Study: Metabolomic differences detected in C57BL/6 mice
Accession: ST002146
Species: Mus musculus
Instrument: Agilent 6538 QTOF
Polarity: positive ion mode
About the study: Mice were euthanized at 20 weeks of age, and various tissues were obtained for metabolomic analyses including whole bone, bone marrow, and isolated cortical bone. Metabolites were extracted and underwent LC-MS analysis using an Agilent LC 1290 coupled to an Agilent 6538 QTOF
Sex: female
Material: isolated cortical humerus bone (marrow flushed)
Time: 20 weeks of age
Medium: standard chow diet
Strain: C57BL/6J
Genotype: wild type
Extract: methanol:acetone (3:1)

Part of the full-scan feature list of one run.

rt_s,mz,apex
60,528.406,5.1e4
60,138.126,4.0e4
60,100.109,3.6e4
60,150.123,3.6e4
60,484.379,3.5e4
60,676.493,3.3e4
60,135.077,3.3e4
60,281.133,3.2e4
60,632.467,2.9e4
60,530.303,2.8e4
60,432.231,2.7e4
60,619.433,2.5e4
60,599.335,2.3e4
60,593.356,2.3e4
60,573.432,2.2e4
60,148.110,2.1e4
60,515.353,2.0e4
60,603.404,1.9e4
60,579.394,1.9e4
60,588.436,1.9e4
60,663.458,1.8e4
60,440.352,1.7e4
60,634.445,1.6e4
60,549.331,1.6e4
60,678.466,1.5e4
60,152.102,1.4e4
60,409.171,1.4e4
60,909.345,1.3e4
60,471.326,1.3e4
60,867.369,1.3e4
60,590.420,1.3e4
60,107.081,1.3e4
60,791.427,1.3e4
60,229.138,1.2e4
60,389.243,1.2e4
60,230.245,1.1e4
60,500.384,1.1e4
60,651.464,1.1e4
60,807.416,1.0e4
60,331.204,1.0e4
60,536.278,9.3e3
60,427.299,9.2e3
60,919.376,7.9e3
60,397.195,7.8e3
60,465.252,7.6e3
60,387.188,7.6e3
60,128.140,7.2e3
60,212.140,7.2e3
61,245.133,2.7e6
61,669.410,2.2e6
61,289.155,9.3e5
61,664.453,7.2e5
61,438.187,4.3e5
61,685.386,2.1e5
61,474.252,1.1e5
61,136.110,9.4e4
61,103.074,4.5e4
61,720.515,2.9e4
61,223.150,2.1e4
61,505.172,2.0e4
61,706.497,1.9e4
61,170.114,1.9e4
61,692.598,1.9e4
61,785.353,1.8e4
61,162.123,1.5e4
61,751.316,1.4e4
61,661.480,1.4e4
61,393.219,1.4e4
61,815.470,1.4e4
61,549.201,1.3e4
61,197.109,1.3e4
61,261.105,1.1e4
61,134.093,1.1e4
61,203.001,7.4e3
63,122.095,3.0e5
63,124.086,2.4e5
63,758.464,1.8e5
63,453.164,9.5e4
63,616.459,6.3e4
63,371.159,4.1e4
63,284.203,2.7e4
63,637.383,2.5e4
63,735.330,1.9e4
63,337.123,1.6e4
63,757.573,1.6e4
63,495.146,1.5e4
63,184.094,1.3e4
63,147.100,1.1e4
63,172.130,1.1e4
63,760.467,1.0e4
63,137.110,9.2e3
63,301.122,9.1e3
63,242.136,8.3e3
63,343.126,7.9e3
63,142.082,7.7e3
64,727.449,2.9e4
64,267.175,2.6e4
64,305.130,2.2e4
64,273.126,1.5e4
64,722.495,1.2e4
